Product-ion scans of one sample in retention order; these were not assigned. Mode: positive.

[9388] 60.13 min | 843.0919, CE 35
408.9076 -> I=9
748.6564 -> I=92
766.3500 -> I=13
796.6779 -> I=36
807.1815 -> I=100
824.1580 -> I=58
824.8323 -> I=25

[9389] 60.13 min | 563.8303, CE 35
178.1381 -> I=25
195.0210 -> I=24
259.1039 -> I=35
375.1893 -> I=32
385.2706 -> I=13
427.8271 -> I=22
462.0479 -> I=98
464.5686 -> I=33
479.7437 -> I=17
489.2928 -> I=19
503.1290 -> I=18
504.3620 -> I=12
507.1349 -> I=42
509.9411 -> I=60
517.1667 -> I=25
521.3205 -> I=17
525.9269 -> I=64
528.1030 -> I=30
545.3279 -> I=95
546.5766 -> I=100
547.3060 -> I=29
554.7330 -> I=14

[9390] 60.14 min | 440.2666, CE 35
183.1711 -> I=33
195.0249 -> I=12
225.2159 -> I=24
227.1343 -> I=14
291.2742 -> I=12
329.1087 -> I=44
335.8159 -> I=19
352.1155 -> I=78
352.7199 -> I=100
353.3735 -> I=14
368.3380 -> I=57
394.4684 -> I=52
399.9776 -> I=52
404.1897 -> I=27
408.4756 -> I=56
422.5135 -> I=91
423.5017 -> I=22
431.8689 -> I=41
437.9529 -> I=45

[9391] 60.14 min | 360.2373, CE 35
174.9864 -> I=10
177.1496 -> I=6
187.1156 -> I=7
191.0981 -> I=11
199.2018 -> I=13
209.0816 -> I=7
213.2174 -> I=6
219.0956 -> I=26
223.1131 -> I=7
235.1701 -> I=9
251.1652 -> I=10
271.1988 -> I=16
275.2791 -> I=12
281.0090 -> I=9
289.2905 -> I=28
307.2212 -> I=8
311.2241 -> I=24
323.2551 -> I=6
324.8953 -> I=56
328.9776 -> I=6
342.0719 -> I=100
343.0349 -> I=44

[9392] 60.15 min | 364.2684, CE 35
137.1669 -> I=5
139.0665 -> I=13
145.1358 -> I=14
188.9058 -> I=8
199.0380 -> I=4
252.9767 -> I=5
256.9301 -> I=11
293.2314 -> I=4
300.9459 -> I=16
315.1313 -> I=16
318.1222 -> I=24
320.8344 -> I=27
326.0044 -> I=23
328.0834 -> I=19
329.0744 -> I=13
337.2845 -> I=4
346.1588 -> I=100
347.0248 -> I=26

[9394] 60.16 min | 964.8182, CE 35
684.3430 -> I=96
846.6686 -> I=47
930.0161 -> I=100

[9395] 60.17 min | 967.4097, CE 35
847.0172 -> I=37
874.8506 -> I=14
899.7119 -> I=19
919.2480 -> I=100
923.8911 -> I=18
930.9798 -> I=21
961.3867 -> I=20

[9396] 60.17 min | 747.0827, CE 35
314.9284 -> I=19
402.3510 -> I=8
496.8091 -> I=34
685.1672 -> I=10
692.1192 -> I=22
698.1493 -> I=13
723.8121 -> I=100
729.6547 -> I=22
737.7947 -> I=46

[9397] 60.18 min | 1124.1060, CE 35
724.9018 -> I=24
992.0616 -> I=100
1104.8021 -> I=96

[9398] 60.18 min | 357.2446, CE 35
315.9751 -> I=9
321.1596 -> I=8
330.3488 -> I=5
339.1973 -> I=100

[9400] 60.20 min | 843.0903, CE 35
337.1494 -> I=40
617.0458 -> I=42
760.6413 -> I=18
792.9183 -> I=31
798.6197 -> I=100
816.8147 -> I=59

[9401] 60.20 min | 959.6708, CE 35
645.8914 -> I=100
892.1966 -> I=48
905.6252 -> I=20
923.0151 -> I=97
931.5469 -> I=56

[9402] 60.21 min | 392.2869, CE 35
134.9240 -> I=13
139.0162 -> I=11
149.0028 -> I=100
150.0626 -> I=31
167.0404 -> I=12
167.8563 -> I=8
201.1321 -> I=23
243.9624 -> I=12
262.1514 -> I=13
280.2498 -> I=29
303.3465 -> I=11
306.9552 -> I=11
328.8878 -> I=9
334.3467 -> I=17
343.2187 -> I=50
345.9665 -> I=11
347.0825 -> I=18
351.1141 -> I=25
357.1268 -> I=28
374.1533 -> I=53
375.0480 -> I=26
382.7918 -> I=14

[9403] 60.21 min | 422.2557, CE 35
139.0498 -> I=11
202.8372 -> I=43
237.1598 -> I=11
274.9426 -> I=32
278.9788 -> I=24
327.2576 -> I=70
337.3516 -> I=40
353.3436 -> I=25
355.0055 -> I=41
361.4079 -> I=53
373.1649 -> I=41
386.2446 -> I=14
390.3080 -> I=73
391.2470 -> I=62
404.2505 -> I=100

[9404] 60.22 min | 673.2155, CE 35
205.0141 -> I=35
391.1762 -> I=11
499.1332 -> I=27
553.3313 -> I=59
568.1357 -> I=100
626.2261 -> I=34
626.9644 -> I=42
653.3163 -> I=29
654.6052 -> I=98
664.6754 -> I=56
668.4800 -> I=54

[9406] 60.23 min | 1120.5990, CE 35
305.2388 -> I=100
671.7198 -> I=34

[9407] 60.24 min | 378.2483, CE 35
149.0821 -> I=9
154.9634 -> I=16
159.0719 -> I=11
161.0325 -> I=9
163.1501 -> I=16
192.9197 -> I=11
216.1708 -> I=12
216.9137 -> I=13
221.9907 -> I=19
238.9425 -> I=8
288.9570 -> I=10
291.3344 -> I=19
294.2669 -> I=10
325.1662 -> I=16
329.1380 -> I=29
337.0269 -> I=17
342.0789 -> I=30
342.9960 -> I=79
347.2572 -> I=19
355.1898 -> I=10
360.0708 -> I=100
360.9643 -> I=89

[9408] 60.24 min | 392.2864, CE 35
136.9986 -> I=24
149.0141 -> I=100
149.9097 -> I=57
153.0949 -> I=26
166.8539 -> I=91
175.2204 -> I=24
183.0600 -> I=25
229.0802 -> I=22
260.2366 -> I=40
261.8328 -> I=34
265.0626 -> I=23
277.2598 -> I=87
279.1614 -> I=43
279.9030 -> I=82
325.1428 -> I=73
328.6691 -> I=20
346.2140 -> I=24
357.1277 -> I=30
360.9412 -> I=47
369.1050 -> I=24
374.3447 -> I=44
375.2467 -> I=20

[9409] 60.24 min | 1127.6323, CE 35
909.9498 -> I=100
1109.6553 -> I=72
1113.3147 -> I=94
1122.6165 -> I=58

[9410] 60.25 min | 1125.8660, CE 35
868.6448 -> I=100

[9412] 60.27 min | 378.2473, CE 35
125.1634 -> I=23
128.9804 -> I=19
131.1685 -> I=21
132.8617 -> I=14
139.1241 -> I=11
151.0539 -> I=12
162.9700 -> I=17
169.1742 -> I=18
175.1242 -> I=14
180.9978 -> I=38
211.1660 -> I=19
233.1774 -> I=18
252.9151 -> I=13
285.1136 -> I=28
289.2202 -> I=13
314.0048 -> I=40
318.2035 -> I=16
329.2461 -> I=25
340.7853 -> I=19
343.2183 -> I=58
360.3224 -> I=100
361.1592 -> I=85

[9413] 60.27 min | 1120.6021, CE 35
566.1390 -> I=8
772.9830 -> I=36
781.9751 -> I=30
784.3913 -> I=14
878.5492 -> I=22
890.0579 -> I=27
990.1279 -> I=100
1051.4786 -> I=62

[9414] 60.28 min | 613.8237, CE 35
160.1694 -> I=13
289.1285 -> I=43
382.8865 -> I=37
427.2747 -> I=20
467.4052 -> I=34
486.0355 -> I=22
577.1390 -> I=53
586.1942 -> I=43
595.7398 -> I=100

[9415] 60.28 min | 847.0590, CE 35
524.0092 -> I=8
695.1615 -> I=13
732.6328 -> I=100
793.9062 -> I=8
803.4741 -> I=28
804.5632 -> I=6
815.8620 -> I=34
817.2696 -> I=60
824.5830 -> I=66
826.4998 -> I=10
828.4415 -> I=67

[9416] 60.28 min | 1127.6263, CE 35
675.8510 -> I=21
1076.1902 -> I=80
1110.3696 -> I=100

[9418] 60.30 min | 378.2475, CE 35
135.0307 -> I=11
151.0987 -> I=19
154.8593 -> I=5
162.8635 -> I=6
177.1543 -> I=29
181.0412 -> I=5
219.9531 -> I=11
231.2737 -> I=8
233.1882 -> I=6
272.9380 -> I=6
275.3049 -> I=17
291.2272 -> I=5
300.1176 -> I=28
305.1628 -> I=6
323.8880 -> I=7
324.9965 -> I=5
329.1840 -> I=12
331.8821 -> I=16
342.8566 -> I=51
346.3544 -> I=12
361.2502 -> I=100
363.2065 -> I=10

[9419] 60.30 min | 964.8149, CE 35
781.2635 -> I=100

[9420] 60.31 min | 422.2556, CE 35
148.9382 -> I=20
165.1672 -> I=14
178.8102 -> I=7
213.2232 -> I=12
217.0707 -> I=10
219.2572 -> I=35
261.2109 -> I=37
271.0322 -> I=10
281.0949 -> I=23
293.2363 -> I=12
297.3134 -> I=36
332.7925 -> I=14
337.2580 -> I=10
340.8799 -> I=15
356.7159 -> I=10
373.2815 -> I=17
380.9963 -> I=21
386.9610 -> I=22
391.3381 -> I=8
402.0490 -> I=24
404.1677 -> I=100
405.0146 -> I=45

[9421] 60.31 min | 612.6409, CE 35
403.4361 -> I=59
433.1436 -> I=35
497.2408 -> I=27
549.3437 -> I=16
563.0574 -> I=45
570.3655 -> I=18
591.4221 -> I=37
594.1577 -> I=100
595.8570 -> I=35
610.0856 -> I=43

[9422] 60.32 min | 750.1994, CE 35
547.6432 -> I=35
619.1927 -> I=37
676.2071 -> I=76
678.0137 -> I=80
697.8367 -> I=46
704.5292 -> I=76
706.1505 -> I=56
712.2124 -> I=58
714.0701 -> I=55
719.7516 -> I=100

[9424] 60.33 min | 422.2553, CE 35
146.9635 -> I=73
209.1682 -> I=16
215.2030 -> I=16
219.0444 -> I=16
224.9056 -> I=33
271.2456 -> I=36
283.3019 -> I=48
298.8452 -> I=53
304.2628 -> I=22
318.8905 -> I=16
319.8591 -> I=19
329.3053 -> I=38
333.2108 -> I=17
335.3796 -> I=48
337.4072 -> I=43
351.2575 -> I=43
376.1920 -> I=64
377.0783 -> I=28
381.1607 -> I=100
391.3863 -> I=94
404.1870 -> I=82
405.1116 -> I=92

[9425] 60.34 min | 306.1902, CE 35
112.9738 -> I=100
153.1378 -> I=18
187.1656 -> I=13
212.1815 -> I=7
231.2618 -> I=23
257.1594 -> I=39
263.8418 -> I=10
270.0412 -> I=81
297.2009 -> I=69

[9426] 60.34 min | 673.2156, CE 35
354.3424 -> I=39
391.0344 -> I=30
467.1017 -> I=77
531.1860 -> I=21
558.2748 -> I=15
592.3655 -> I=17
593.9306 -> I=52
627.0114 -> I=41
629.1038 -> I=52
636.8040 -> I=53
652.7421 -> I=11
654.2629 -> I=76
655.2066 -> I=100
663.2708 -> I=73
664.0449 -> I=40
664.6459 -> I=66

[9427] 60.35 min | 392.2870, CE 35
112.9432 -> I=14
141.0538 -> I=10
149.0393 -> I=100
149.9968 -> I=33
167.0930 -> I=18
185.0755 -> I=8
212.9561 -> I=8
217.1039 -> I=10
259.2187 -> I=17
260.9829 -> I=20
278.7729 -> I=14
280.0609 -> I=71
325.0035 -> I=23
329.0370 -> I=29
333.3104 -> I=9
333.9629 -> I=9
340.4236 -> I=13
343.1602 -> I=18
364.0533 -> I=9
374.0999 -> I=49
375.1809 -> I=20
377.8060 -> I=15

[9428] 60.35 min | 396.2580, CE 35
147.0056 -> I=7
168.8466 -> I=6
212.2127 -> I=6
224.0057 -> I=6
226.0447 -> I=8
276.1146 -> I=17
295.2501 -> I=8
305.2095 -> I=11
307.2104 -> I=8
329.1614 -> I=40
333.3477 -> I=6
337.3210 -> I=11
360.8982 -> I=16
368.2914 -> I=30
378.3719 -> I=100

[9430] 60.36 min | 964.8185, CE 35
563.3190 -> I=12
862.0500 -> I=100
886.7443 -> I=58
946.6417 -> I=30
954.5784 -> I=55

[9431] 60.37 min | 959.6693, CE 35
331.0767 -> I=30
510.3785 -> I=79
560.3939 -> I=29
817.2813 -> I=48
905.0388 -> I=84
912.9598 -> I=36
922.9461 -> I=55
941.8240 -> I=22
942.7297 -> I=52
952.1671 -> I=100

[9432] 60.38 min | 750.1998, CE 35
246.2453 -> I=63
279.2869 -> I=71
441.4136 -> I=74
556.0181 -> I=75
650.1823 -> I=36
705.9694 -> I=17
714.1633 -> I=43
745.8880 -> I=100

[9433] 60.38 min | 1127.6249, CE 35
859.4495 -> I=49
947.2039 -> I=100
1071.3193 -> I=65
1084.7067 -> I=16
1108.4990 -> I=39
1110.4271 -> I=28
1114.1425 -> I=71

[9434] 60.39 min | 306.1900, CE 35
96.9562 -> I=23
112.9714 -> I=14
128.9615 -> I=9
156.8657 -> I=12
165.2104 -> I=11
171.1291 -> I=40
183.2099 -> I=16
185.1507 -> I=15
207.2131 -> I=12
210.1543 -> I=27
211.0693 -> I=10
235.1807 -> I=47
242.8717 -> I=17
257.1956 -> I=100
259.9117 -> I=28
263.0581 -> I=12
264.8782 -> I=64
269.2053 -> I=8
280.9655 -> I=35
283.0721 -> I=26
289.1673 -> I=54
289.9525 -> I=13

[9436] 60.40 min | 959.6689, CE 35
340.9470 -> I=19
503.8920 -> I=11
567.2466 -> I=46
840.7576 -> I=14
883.1282 -> I=23
908.6630 -> I=100
929.7358 -> I=45
941.3740 -> I=70

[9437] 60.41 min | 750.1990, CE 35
198.1861 -> I=14
258.7101 -> I=20
284.7537 -> I=17
338.7905 -> I=17
438.0953 -> I=15
592.2305 -> I=40
605.6224 -> I=49
618.2560 -> I=64
628.5713 -> I=45
670.2726 -> I=10
679.7843 -> I=23
713.4196 -> I=100

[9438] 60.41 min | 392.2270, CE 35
122.9299 -> I=23
148.8967 -> I=100
149.8748 -> I=85
151.1164 -> I=14
166.7966 -> I=18
179.0770 -> I=14
195.0410 -> I=13
207.0492 -> I=35
258.7623 -> I=10
260.8317 -> I=10
278.8129 -> I=16
279.9701 -> I=48
292.2630 -> I=11
305.9134 -> I=32
320.2477 -> I=25
346.4052 -> I=10
348.1876 -> I=9
356.6627 -> I=23
357.3316 -> I=19
374.3912 -> I=25
375.1660 -> I=11
379.6951 -> I=21

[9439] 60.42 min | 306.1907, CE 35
112.8843 -> I=75
127.1521 -> I=39
148.8648 -> I=68
153.8608 -> I=13
164.9724 -> I=14
179.0429 -> I=15
207.0083 -> I=7
214.8350 -> I=53
257.1465 -> I=82
259.7715 -> I=60
265.2338 -> I=44
289.1016 -> I=100
297.9315 -> I=43

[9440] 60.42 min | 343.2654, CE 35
98.8678 -> I=5
325.2272 -> I=100

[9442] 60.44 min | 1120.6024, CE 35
665.2563 -> I=100
890.0701 -> I=28
1007.0520 -> I=21
1040.3430 -> I=13
1076.3567 -> I=67
1117.0648 -> I=20

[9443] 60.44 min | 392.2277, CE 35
148.9458 -> I=82
153.0682 -> I=11
167.0507 -> I=17
174.9911 -> I=37
202.9808 -> I=11
260.7734 -> I=38
261.9733 -> I=21
269.2752 -> I=27
278.9357 -> I=34
280.0530 -> I=42
308.2409 -> I=17
329.1469 -> I=16
329.8837 -> I=25
331.9810 -> I=14
343.1718 -> I=47
349.3381 -> I=18
351.1768 -> I=25
356.0555 -> I=18
357.1347 -> I=13
361.0042 -> I=12
374.3986 -> I=100
375.2525 -> I=29

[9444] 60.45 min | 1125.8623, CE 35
1126.2223 -> I=100

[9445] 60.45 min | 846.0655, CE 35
586.3251 -> I=100
780.5512 -> I=30
817.6916 -> I=17
827.9423 -> I=36
829.0239 -> I=55
839.6594 -> I=20

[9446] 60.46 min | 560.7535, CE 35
397.2126 -> I=12
473.1997 -> I=29
513.5278 -> I=53
520.1572 -> I=15
528.9304 -> I=27
540.6534 -> I=100
542.2811 -> I=14

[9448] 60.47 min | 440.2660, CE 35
136.8254 -> I=45
170.9140 -> I=20
260.8966 -> I=27
275.1052 -> I=17
279.2468 -> I=100
336.2353 -> I=18
369.1097 -> I=67
387.0163 -> I=19
412.6903 -> I=20
422.3937 -> I=22

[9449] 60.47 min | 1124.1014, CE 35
402.8600 -> I=7
732.0775 -> I=34
992.0638 -> I=100
1076.7585 -> I=41

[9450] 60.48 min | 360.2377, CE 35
106.8654 -> I=6
151.1183 -> I=16
202.1008 -> I=8
205.1201 -> I=8
215.0006 -> I=7
231.0419 -> I=9
235.2469 -> I=8
271.1773 -> I=18
274.8376 -> I=5
286.1973 -> I=9
289.2463 -> I=9
293.2924 -> I=6
307.2035 -> I=16
311.0451 -> I=25
314.9818 -> I=7
318.1143 -> I=8
319.0223 -> I=13
323.2848 -> I=4
324.3179 -> I=16
324.9976 -> I=71
341.8493 -> I=100
342.8530 -> I=38

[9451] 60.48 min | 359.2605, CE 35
239.2225 -> I=23
310.2316 -> I=84
323.3357 -> I=47
341.2295 -> I=100

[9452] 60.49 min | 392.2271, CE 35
113.1145 -> I=40
188.9423 -> I=23
195.1296 -> I=31
196.9363 -> I=11
278.8592 -> I=78
280.2045 -> I=69
343.1382 -> I=43
368.6664 -> I=100
373.0555 -> I=15
374.3664 -> I=69

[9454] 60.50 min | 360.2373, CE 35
121.0106 -> I=5
152.9619 -> I=8
159.1733 -> I=21
164.8946 -> I=10
183.0005 -> I=29
193.0786 -> I=13
195.0404 -> I=8
209.1171 -> I=15
237.0645 -> I=5
248.8237 -> I=13
251.1561 -> I=19
277.8720 -> I=14
289.2365 -> I=11
313.9042 -> I=5
319.2541 -> I=8
325.0227 -> I=24
342.0052 -> I=100
343.0411 -> I=72

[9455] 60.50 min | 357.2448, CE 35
135.0083 -> I=5
215.0231 -> I=6
239.2344 -> I=6
314.0291 -> I=4
322.2871 -> I=6
323.2901 -> I=10
327.1288 -> I=8
339.2038 -> I=100
340.2855 -> I=4

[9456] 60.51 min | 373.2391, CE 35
129.0672 -> I=6
142.9639 -> I=4
227.9141 -> I=5
232.8241 -> I=9
297.3118 -> I=5
307.1715 -> I=5
315.0686 -> I=4
324.1594 -> I=9
327.0634 -> I=14
337.2408 -> I=14
338.0897 -> I=9
354.2003 -> I=6
355.2846 -> I=100

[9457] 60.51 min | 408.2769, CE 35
323.2874 -> I=23
349.9980 -> I=24
355.3678 -> I=26
363.0685 -> I=79
389.8884 -> I=44
391.3741 -> I=100

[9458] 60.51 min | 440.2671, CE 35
146.9924 -> I=36
235.2419 -> I=82
266.8230 -> I=18
270.0656 -> I=20
276.9697 -> I=88
341.1298 -> I=8
375.8266 -> I=52
388.7965 -> I=14
394.6852 -> I=81
399.2688 -> I=100
405.2037 -> I=63
421.9196 -> I=48
423.2506 -> I=93

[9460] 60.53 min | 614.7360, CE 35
333.0432 -> I=8
372.0114 -> I=18
382.7497 -> I=8
460.4403 -> I=6
500.2420 -> I=4
506.7109 -> I=7
535.4302 -> I=20
541.0934 -> I=7
547.5486 -> I=11
550.0424 -> I=4
568.0715 -> I=24
572.6456 -> I=9
586.8821 -> I=22
596.5096 -> I=100
597.8225 -> I=14
605.6238 -> I=7
612.0541 -> I=10

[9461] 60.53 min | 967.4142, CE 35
423.5125 -> I=13
560.1024 -> I=7
628.8545 -> I=34
886.6292 -> I=26
891.8329 -> I=41
896.8746 -> I=40
906.8296 -> I=100
911.5582 -> I=54
935.3720 -> I=88

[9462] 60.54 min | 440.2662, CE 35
132.9865 -> I=5
138.8714 -> I=5
159.0766 -> I=17
201.1944 -> I=36
224.8449 -> I=9
263.3133 -> I=25
278.7685 -> I=6
292.7947 -> I=22
315.0868 -> I=16
316.9640 -> I=27
333.2621 -> I=8
367.1942 -> I=12
387.1471 -> I=26
399.2121 -> I=11
421.8982 -> I=100
426.3043 -> I=73

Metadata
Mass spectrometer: LTQ-FT (Thermo Fisher Scientific)
Run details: blank or medium control
Dataset: Untargeted metabolome analysis of foods using LC-MS (1)
